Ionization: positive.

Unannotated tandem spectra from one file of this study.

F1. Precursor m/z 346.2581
strong (>30%): 71.049 81.070 85.065 131.085 195.103 346.254

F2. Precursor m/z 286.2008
strong (>30%): 69.001 70.024 70.053 139.006 174.961 194.118 195.138
medium (5-30%): 69.959 70.034 70.072 129.010 195.106 196.091 286.201

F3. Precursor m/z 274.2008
strong (>30%): 161.845 192.978 196.140 251.109

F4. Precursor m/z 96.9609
strong (>30%): 55.935
medium (5-30%): 56.942 72.937

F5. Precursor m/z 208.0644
strong (>30%): 56.965 70.048 185.049 194.117 195.137 203.059
medium (5-30%): 95.086 149.060 167.038 196.090
weak (<5%): 55.018 102.018 184.969 203.940

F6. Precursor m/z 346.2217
strong (>30%): 70.067 70.072 194.118 195.137
medium (5-30%): 54.017 78.909 149.836 155.845 157.038 195.071 195.104 229.269 260.083 311.383

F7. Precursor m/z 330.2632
strong (>30%): 98.984
medium (5-30%): 174.992 176.989 194.118 267.194
weak (<5%): 69.073 70.043 195.138

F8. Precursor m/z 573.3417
strong (>30%): 70.927 194.118 195.137 196.090
medium (5-30%): 219.848 233.749 286.210

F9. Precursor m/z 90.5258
strong (>30%): 65.039 88.004
medium (5-30%): 57.935
weak (<5%): 71.930 72.937

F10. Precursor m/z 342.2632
strong (>30%): 70.085 194.117 254.199 282.231
medium (5-30%): 75.944 97.925 195.104 195.139 295.194 308.121 324.242

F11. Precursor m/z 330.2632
strong (>30%): 98.984
medium (5-30%): 70.069 174.992 176.988 194.118 195.138
weak (<5%): 267.195

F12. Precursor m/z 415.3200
strong (>30%): 397.310 415.326
medium (5-30%): 70.086 81.070 93.070 95.086 105.070 107.086 109.102 119.085 133.101 157.101 195.138 379.298

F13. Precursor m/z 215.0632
strong (>30%): 215.064
medium (5-30%): 195.088
weak (<5%): 101.124 121.029 189.940 194.085 194.117

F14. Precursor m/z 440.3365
strong (>30%): 440.337
medium (5-30%): 70.092
weak (<5%): 133.167 181.852 195.070 195.138 195.176

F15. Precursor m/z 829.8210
strong (>30%): 829.819
medium (5-30%): 817.062 824.437 827.314 827.438 827.570 827.696
weak (<5%): 804.930 816.309 816.436 816.566 816.692 816.812 824.317

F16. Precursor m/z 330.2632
strong (>30%): 98.984
medium (5-30%): 176.990 194.117 195.138 267.193
weak (<5%): 68.928 68.993 174.992

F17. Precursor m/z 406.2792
strong (>30%): 68.947
medium (5-30%): 76.045 81.103 195.071 353.246 371.259

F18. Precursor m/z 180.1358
strong (>30%): 70.407 180.136
medium (5-30%): 50.138 52.354 67.606 102.736 121.101

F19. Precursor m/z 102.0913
strong (>30%): 57.070 102.091
medium (5-30%): 51.271 65.854 70.870 78.168

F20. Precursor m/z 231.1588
strong (>30%): 54.243 71.691 72.735 106.506 140.797 195.104 229.510

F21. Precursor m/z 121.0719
strong (>30%): 51.754 57.039 58.853 63.264 71.333 71.663 85.862

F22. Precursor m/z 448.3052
strong (>30%): 70.060 194.117 195.139
medium (5-30%): 161.059 194.162 195.104 195.121 195.174 196.090 196.141 218.013 298.077 434.713

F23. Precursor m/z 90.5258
strong (>30%): 65.039 88.004
medium (5-30%): 57.935
weak (<5%): 72.937

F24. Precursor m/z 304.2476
strong (>30%): 69.965 195.138 226.893 280.868
medium (5-30%): 66.973 180.888 194.118 195.104 195.174 196.090 208.883 252.885

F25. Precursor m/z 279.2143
strong (>30%): 101.060 150.027
medium (5-30%): 82.978 97.053 149.024 177.055 194.118 218.099 226.895 276.726

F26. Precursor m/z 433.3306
strong (>30%): 190.984 192.965 194.117 281.226 411.015 415.310 433.326
medium (5-30%): 53.000 95.086 126.942 195.137 221.864 286.253

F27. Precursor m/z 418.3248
strong (>30%): 195.138 195.175
medium (5-30%): 70.067 70.083 194.118 195.103 196.091

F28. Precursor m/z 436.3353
strong (>30%): 195.138 195.174 418.324
medium (5-30%): 68.949 68.961 68.975 69.010 70.077 76.039 194.118 195.104 196.090 436.335
weak (<5%): 343.293

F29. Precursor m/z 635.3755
strong (>30%): 459.344 635.375
medium (5-30%): 70.086 194.118 195.138 195.175
weak (<5%): 194.154 196.090

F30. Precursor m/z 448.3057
strong (>30%): 70.060 194.117 195.138 195.173
medium (5-30%): 179.994 195.071 195.103 219.999 240.867

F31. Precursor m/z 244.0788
strong (>30%): 231.942 244.079
medium (5-30%): 94.936 104.107 133.868 178.786 187.916 188.924 193.930 194.118 194.979 195.104 195.933 213.932

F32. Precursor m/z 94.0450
strong (>30%): 67.054 91.001
medium (5-30%): 53.939 64.033 64.927
weak (<5%): 69.016 72.939 79.043 81.996 92.057

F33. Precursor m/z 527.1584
strong (>30%): 193.931 194.158 195.138 527.162
medium (5-30%): 108.144 195.103 195.911 195.932 196.062 196.170 292.115 384.402 399.795

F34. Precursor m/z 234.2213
strong (>30%): 234.222
medium (5-30%): 195.087
weak (<5%): 107.073 120.081 195.138 195.175

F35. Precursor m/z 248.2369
strong (>30%): 248.237
weak (<5%): 107.073 195.102 195.139 195.175

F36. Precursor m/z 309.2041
strong (>30%): 59.031 61.011 75.026 77.042 286.075
medium (5-30%): 60.035 78.045 93.037 125.021 195.138 195.174 268.065 285.073
weak (<5%): 171.042

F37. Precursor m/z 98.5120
strong (>30%): 56.943 72.937
medium (5-30%): 55.935 57.935 58.065 69.967 90.948
weak (<5%): 80.945

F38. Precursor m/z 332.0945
strong (>30%): 194.158
medium (5-30%): 70.051 98.984 193.930 194.980 195.103 195.138 314.084 332.095
weak (<5%): 195.932

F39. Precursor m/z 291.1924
strong (>30%): 291.193
medium (5-30%): 249.185
weak (<5%): 87.906 149.064 193.929 194.161 195.138 195.174 207.948

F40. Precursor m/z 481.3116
strong (>30%): 194.118 195.138 195.174 464.298
medium (5-30%): 70.057 70.072 70.081 129.054 194.163 195.103 196.090 464.293
weak (<5%): 69.034 477.143

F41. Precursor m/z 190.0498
strong (>30%): 53.079 63.908 72.937 79.054 80.945 91.054 105.070 115.087 116.966 117.928

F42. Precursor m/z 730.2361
strong (>30%): 194.158
medium (5-30%): 69.901

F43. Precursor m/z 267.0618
strong (>30%): 59.032 61.011 75.026 77.042
medium (5-30%): 79.021 93.037 151.036 171.042
weak (<5%): 77.006 95.032 125.020 195.175

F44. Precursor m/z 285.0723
strong (>30%): 59.032 75.026 77.042 195.139 195.174 285.072
medium (5-30%): 61.011 71.086 93.037 138.054 195.103 196.088 267.193
weak (<5%): 251.789

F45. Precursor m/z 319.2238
strong (>30%): 319.223
medium (5-30%): 195.087
weak (<5%): 61.914 93.070 194.163 195.138 195.174 244.859 254.844 272.854

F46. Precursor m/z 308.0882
strong (>30%): 59.032 75.026 77.042 285.073
medium (5-30%): 61.011 93.037
weak (<5%): 79.021 171.042 194.117 267.063 303.083 308.087

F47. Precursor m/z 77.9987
strong (>30%): 72.937
weak (<5%): 55.935 75.496

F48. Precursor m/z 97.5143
strong (>30%): 55.935 56.943 72.937
medium (5-30%): 90.948
weak (<5%): 87.004

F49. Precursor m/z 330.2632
strong (>30%): 98.984
medium (5-30%): 70.086 176.989 194.117 253.215
weak (<5%): 56.024 56.958 174.992 195.071 195.104 211.205 252.999

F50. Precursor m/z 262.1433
strong (>30%): 262.143
medium (5-30%): 70.102 72.937 90.948 113.964 131.975 166.979 194.974 217.990 238.964 239.006
weak (<5%): 196.090 212.983 247.120

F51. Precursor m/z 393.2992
strong (>30%): 68.960 194.117
medium (5-30%): 107.116 116.053 155.010 194.852 195.072 195.104 195.138 269.227 351.753 371.186 376.159 393.300

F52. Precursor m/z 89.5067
strong (>30%): 87.004
medium (5-30%): 72.937 77.999 88.004
weak (<5%): 55.935 74.998

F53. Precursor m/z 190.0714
strong (>30%): 169.035
medium (5-30%): 70.057 70.064 75.026 80.945 93.036 116.966 117.928 151.024
weak (<5%): 119.944

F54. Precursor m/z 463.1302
strong (>30%): 194.117
medium (5-30%): 69.926 69.943 70.056 195.071 195.107 195.139 196.090
weak (<5%): 57.014 124.874 142.185 188.840 195.174 441.159

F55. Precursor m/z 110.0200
strong (>30%): 53.011 55.055 55.081 57.050 63.916 68.924 69.042 70.000 73.934 83.049
medium (5-30%): 58.944 88.863 91.943 101.006

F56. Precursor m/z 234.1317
strong (>30%): 164.984 188.000
medium (5-30%): 57.070 100.889 130.978 176.849 195.174

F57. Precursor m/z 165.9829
strong (>30%): 142.967
medium (5-30%): 83.930 85.945
weak (<5%): 69.936 101.940 165.982

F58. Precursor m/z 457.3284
strong (>30%): 194.117 457.331
medium (5-30%): 68.927 68.945 70.058 70.063 195.104
weak (<5%): 57.070 68.951 69.070 71.086 138.124 195.122 195.138

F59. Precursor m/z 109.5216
strong (>30%): 69.993 70.094 71.071
medium (5-30%): 51.072 52.013 59.011 61.975 69.974 88.078 102.050

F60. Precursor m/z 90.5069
strong (>30%): 88.004
medium (5-30%): 57.935 65.039 72.937 84.946 87.004
weak (<5%): 78.999

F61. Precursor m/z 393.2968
strong (>30%): 149.023 393.297
medium (5-30%): 68.989 69.029 71.086 150.027 194.118
weak (<5%): 57.070 70.067 195.071 195.107 195.121 196.169 329.177

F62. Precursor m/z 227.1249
strong (>30%): 114.066
weak (<5%): 194.158

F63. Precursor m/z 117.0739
strong (>30%): 58.065 59.073
medium (5-30%): 71.068

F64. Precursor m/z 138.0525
strong (>30%): 70.019 96.938 114.949 121.028 132.958
medium (5-30%): 68.943 69.878 69.889 69.926 70.051 70.094 93.057 96.044 98.984

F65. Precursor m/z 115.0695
strong (>30%): 70.065 115.070

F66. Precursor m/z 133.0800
strong (>30%): 90.055 91.058 133.081
weak (<5%): 69.997 119.140

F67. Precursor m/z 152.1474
strong (>30%): 69.905 76.076 77.079
medium (5-30%): 110.060

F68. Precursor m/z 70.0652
strong (>30%): 70.065
weak (<5%): 68.049

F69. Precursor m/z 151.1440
strong (>30%): 76.076
medium (5-30%): 70.203
weak (<5%): 64.491

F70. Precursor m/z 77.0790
strong (>30%): 59.069 60.076 77.079

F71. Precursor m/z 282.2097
strong (>30%): 165.131
medium (5-30%): 103.039 194.158

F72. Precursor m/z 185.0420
strong (>30%): 117.980 171.922
medium (5-30%): 70.065 148.866

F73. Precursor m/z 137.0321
strong (>30%): 56.965 58.982 95.864 96.900 96.937 107.910 109.065 114.971 116.965

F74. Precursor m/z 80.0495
strong (>30%): 62.089
medium (5-30%): 60.075 61.092 69.968
weak (<5%): 58.070 80.049

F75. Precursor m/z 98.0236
strong (>30%): 56.942 72.937
medium (5-30%): 55.935 56.965 57.935 70.037 80.013 80.945 80.974 90.948
weak (<5%): 58.065 70.008

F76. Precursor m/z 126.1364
strong (>30%): 81.045 81.134
medium (5-30%): 71.665 80.131

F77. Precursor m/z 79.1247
strong (>30%): 61.092 62.098 79.125
weak (<5%): 60.086

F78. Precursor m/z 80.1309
strong (>30%): 62.089
medium (5-30%): 58.070 60.075 61.092

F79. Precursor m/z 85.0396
strong (>30%): 85.039

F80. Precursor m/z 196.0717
strong (>30%): 151.050 196.073
medium (5-30%): 95.061 105.045 107.061 122.072 124.087 133.040 150.066 168.077 190.925 194.048
weak (<5%): 193.930 194.116

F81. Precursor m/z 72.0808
strong (>30%): 56.058
medium (5-30%): 55.055 58.061
weak (<5%): 57.053 61.011

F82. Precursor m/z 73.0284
strong (>30%): 55.935 61.011

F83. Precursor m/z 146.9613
strong (>30%): 70.203
medium (5-30%): 55.818 86.145 91.054 94.334 102.197 119.085

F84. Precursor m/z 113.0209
strong (>30%): 71.929 72.937 90.948
medium (5-30%): 70.029 71.940 73.047 91.058
weak (<5%): 67.055 95.013 96.008 108.958

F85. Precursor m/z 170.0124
strong (>30%): 70.059 72.045 92.049 93.058 116.966 118.963 141.979 142.982

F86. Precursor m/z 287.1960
strong (>30%): 144.102
weak (<5%): 69.241

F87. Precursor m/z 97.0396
strong (>30%): 55.935 56.942 72.937
medium (5-30%): 90.948
weak (<5%): 69.034 97.039

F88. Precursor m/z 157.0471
strong (>30%): 53.939 106.992 112.976 125.003 126.955
medium (5-30%): 70.062 70.942 88.953 97.007 102.092 133.950 144.966 151.961
weak (<5%): 105.955

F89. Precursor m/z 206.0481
strong (>30%): 193.931 194.048 194.092 194.118 194.966 196.933
medium (5-30%): 109.907 115.057 161.046 179.000 194.030 195.138 195.174 196.061

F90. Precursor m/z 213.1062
strong (>30%): 141.948 155.926 186.958 193.931 194.047 194.091 194.116 204.969
medium (5-30%): 55.935 70.903 124.086 140.999 194.965 205.962

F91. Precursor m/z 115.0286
strong (>30%): 71.026 97.005 115.029
medium (5-30%): 72.029 98.008
weak (<5%): 58.065 59.073 70.065 97.018
